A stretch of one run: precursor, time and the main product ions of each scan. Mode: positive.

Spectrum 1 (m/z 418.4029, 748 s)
{"ions": [[88.117, 6], [95.883, 7], [226.941, 6], [249.928, 6], [261.023, 7], [261.982, 7], [349.254, 6], [375.000, 6], [394.466, 6], [400.390, 6], [405.439, 6], [414.672, 6], [415.292, 7], [416.216, 7], [416.307, 6], [418.400, 100]]}

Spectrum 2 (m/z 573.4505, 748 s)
{"ions": [[122.104, 9], [123.120, 8], [207.100, 7], [223.765, 8], [226.955, 12], [273.170, 9], [331.984, 9], [345.221, 13], [347.249, 10], [381.775, 8], [437.119, 8], [475.714, 8], [515.380, 10], [533.474, 8], [540.349, 8], [543.059, 8], [570.475, 12], [571.024, 8], [571.362, 8], [571.429, 32], [571.508, 8], [573.444, 100]]}

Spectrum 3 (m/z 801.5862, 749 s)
{"ions": [[105.049, 1], [158.965, 1], [181.867, 1], [206.093, 1], [226.955, 2], [228.951, 1], [252.103, 1], [260.174, 1], [281.168, 1], [310.290, 1], [340.197, 1], [373.244, 2], [430.919, 1], [797.603, 1], [798.570, 1], [798.615, 2], [798.677, 1], [799.397, 1], [799.566, 2], [799.645, 2], [799.807, 1], [801.580, 100]]}

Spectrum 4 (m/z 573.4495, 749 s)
{"ions": [[139.083, 6], [147.120, 7], [249.060, 6], [294.143, 6], [316.185, 6], [316.982, 6], [326.272, 6], [345.237, 9], [346.250, 7], [347.255, 8], [371.175, 11], [373.190, 7], [399.323, 6], [462.447, 9], [513.453, 6], [570.320, 5], [570.443, 6], [570.476, 12], [571.162, 6], [571.428, 14], [571.513, 7], [573.444, 100]]}

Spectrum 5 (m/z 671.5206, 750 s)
{"ions": [[95.091, 42], [173.184, 38], [197.043, 40], [226.950, 67], [227.963, 42], [277.180, 38], [307.187, 38], [311.303, 38], [343.184, 39], [347.215, 40], [370.201, 38], [387.242, 60], [389.274, 58], [409.146, 39], [419.280, 42], [443.346, 43], [626.403, 41], [629.366, 62], [631.499, 38], [639.390, 41], [669.498, 100], [669.554, 55]]}

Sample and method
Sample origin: Cyanobacteria
Acquired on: maXis
Study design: A collection of cyanobacterial samples (plate 31) analysed by LC-MS/MS on a maXis instrument for GNPS molecular networking. Runs are fractions or extracts of different cyanobacterial strains, with no designed comparison between conditions.
Method: maXis instrument
Title: Cyanobacterial collection Plate31
